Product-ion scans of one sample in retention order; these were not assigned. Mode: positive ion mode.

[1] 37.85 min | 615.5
peakList = {329.2: 999, 487.3: 707, 615.5: 693, 546.4: 664, 547.4: 511, 104.1: 483, 330.2: 464, 615.4: 382, 227.2: 287, 332.1: 282, 175.3: 263, 613.1: 263, 211.1: 234, 615.6: 234}

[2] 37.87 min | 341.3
peakList = {341.3: 999, 115.1: 244, 242.4: 235, 130.7: 221, 314.3: 212, 341.1: 212, 328.2: 199, 152.1: 194, 53.0: 190, 190.6: 190, 156.1: 185, 171.2: 185, 241.2: 176, 111.3: 167}

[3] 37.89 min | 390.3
peakList = {390.3: 999, 149.0: 471, 388.3: 297, 157.6: 287, 229.1: 261, 167.0: 241, 320.1: 241, 333.8: 236, 271.6: 230, 125.1: 225, 179.0: 225, 327.4: 220, 243.1: 205, 180.2: 190}

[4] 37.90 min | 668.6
peakList = {668.6: 999, 311.3: 953, 526.3: 572, 312.2: 526, 465.2: 511, 284.3: 488, 666.5: 488, 666.6: 435, 283.3: 412, 664.6: 381, 666.9: 381, 495.3: 366, 487.3: 351, 282.3: 343}

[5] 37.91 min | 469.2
peakList = {469.2: 999, 469.3: 463, 469.3: 420, 74.2: 246, 468.8: 227, 469.3: 227, 130.0: 217, 353.2: 203, 466.5: 193, 330.3: 188, 467.3: 188, 244.7: 183, 412.2: 183, 469.4: 179}

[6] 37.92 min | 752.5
peakList = {361.3: 999, 752.6: 895, 49.8: 432, 234.5: 425, 471.8: 410, 216.9: 403, 362.3: 380, 159.1: 373, 720.4: 365, 244.5: 358, 180.1: 350, 244.2: 350, 311.9: 350, 611.4: 350}

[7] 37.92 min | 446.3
peakList = {446.3: 999, 443.3: 400, 254.1: 380, 339.2: 306, 443.3: 286, 191.2: 280, 444.4: 273, 429.3: 266, 381.3: 260, 347.2: 253, 375.9: 253, 379.3: 246, 311.3: 240, 340.1: 233}

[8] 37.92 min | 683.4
peakList = {683.4: 999, 546.4: 715, 283.2: 593, 615.5: 585, 291.2: 528, 568.4: 512, 179.1: 471, 616.5: 463, 191.1: 447, 293.6: 439, 683.3: 439, 112.7: 414, 680.4: 382, 297.3: 366}

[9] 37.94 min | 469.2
peakList = {469.2: 999, 469.3: 594, 468.8: 556, 180.2: 537, 262.1: 471, 466.8: 452, 143.0: 443, 150.1: 434, 451.3: 434, 386.2: 424, 125.1: 415, 466.3: 405, 199.1: 396, 199.1: 396}

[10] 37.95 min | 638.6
peakList = {638.6: 999, 311.3: 742, 636.4: 573, 636.4: 426, 310.3: 411, 635.5: 397, 162.1: 382, 231.8: 375, 355.3: 375, 462.4: 375, 573.4: 375, 638.4: 375, 189.2: 360, 284.3: 345}

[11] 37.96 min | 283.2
peakList = {283.2: 999, 283.2: 235, 283.1: 222, 193.1: 218, 95.1: 214, 220.6: 198, 195.2: 186, 281.2: 174, 251.2: 162, 266.2: 162, 281.1: 158, 111.1: 138, 97.1: 133, 278.5: 121}

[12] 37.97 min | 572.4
peakList = {572.4: 999, 104.1: 607, 527.3: 295, 515.3: 240, 570.3: 236, 322.2: 232, 569.3: 228, 572.3: 219, 450.3: 215, 572.5: 215, 137.1: 211, 513.3: 207, 137.1: 198, 496.3: 177}

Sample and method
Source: Mus musculus
Instrument: maXis
Run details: material: intestine
Project: Autism MIA mouse model 20140808
Keywords: proteomics
